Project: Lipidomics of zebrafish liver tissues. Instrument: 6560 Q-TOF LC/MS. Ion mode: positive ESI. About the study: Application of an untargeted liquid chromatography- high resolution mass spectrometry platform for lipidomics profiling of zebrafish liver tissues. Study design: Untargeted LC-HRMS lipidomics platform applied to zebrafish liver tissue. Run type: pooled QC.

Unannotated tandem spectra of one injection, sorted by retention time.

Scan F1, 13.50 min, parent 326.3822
- 326.379		100
- 326.211		11
- 326.797		9
- 326.304		2

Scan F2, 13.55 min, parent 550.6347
- 550.627		100
- 251.144		10

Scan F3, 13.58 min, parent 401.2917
- 401.287		100
- 330.220		3

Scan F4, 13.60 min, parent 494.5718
- 494.568		100
- 80.951		20
- 244.957		8
- 435.184		5

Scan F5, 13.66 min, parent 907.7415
- 360.363		100
- 388.393		93
- 361.365		10
- 268.995		6
- 389.398		4

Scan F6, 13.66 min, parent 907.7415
- 388.394		100
- 360.362		84
- 874.747		16
- 361.366		12
- 85.101		6

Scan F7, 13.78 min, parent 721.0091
- 228.983		100
- 268.998		81
- 392.988		46
- 186.994		19
- 104.992		19
- 270.000		16
- 515.008		12
- 64.977		11
- 474.993		10
- 433.005		9
- 202.969		6
- 556.989		4
- 434.009		4

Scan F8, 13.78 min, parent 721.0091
- 392.990		100
- 474.992		76
- 515.007		69
- 556.998		68
- 228.982		67
- 268.997		64
- 433.003		42
- 638.999		39
- 516.012		22
- 680.019		19
- 599.008		17
- 64.978		15
- 269.997		15
- 434.007		14
- 679.012		14
- 351.003		8
- 435.007		8
- 721.004		7
- 557.992		7
- 598.030		7
- 475.991		6
- 597.017		6
- 516.251		6
- 638.923		5
- 199.132		5
- 517.017		4

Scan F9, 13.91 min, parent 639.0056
- 228.984		100
- 392.991		26
- 268.997		23
- 64.977		8
- 104.992		8

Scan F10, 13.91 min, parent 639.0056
- 392.990		100
- 474.992		92
- 228.984		66
- 556.995		28
- 268.999		17
- 433.007		11
- 310.988		8
- 393.980		7
- 516.007		7
- 186.995		5
- 476.000		5
- 270.003		4
- 435.005		4

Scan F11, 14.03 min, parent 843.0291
- 515.007		100
- 679.014		37
- 433.002		20
- 761.016		16
- 268.999		14
- 516.008		6
- 680.019		4
- 801.928		4
- 536.251		4
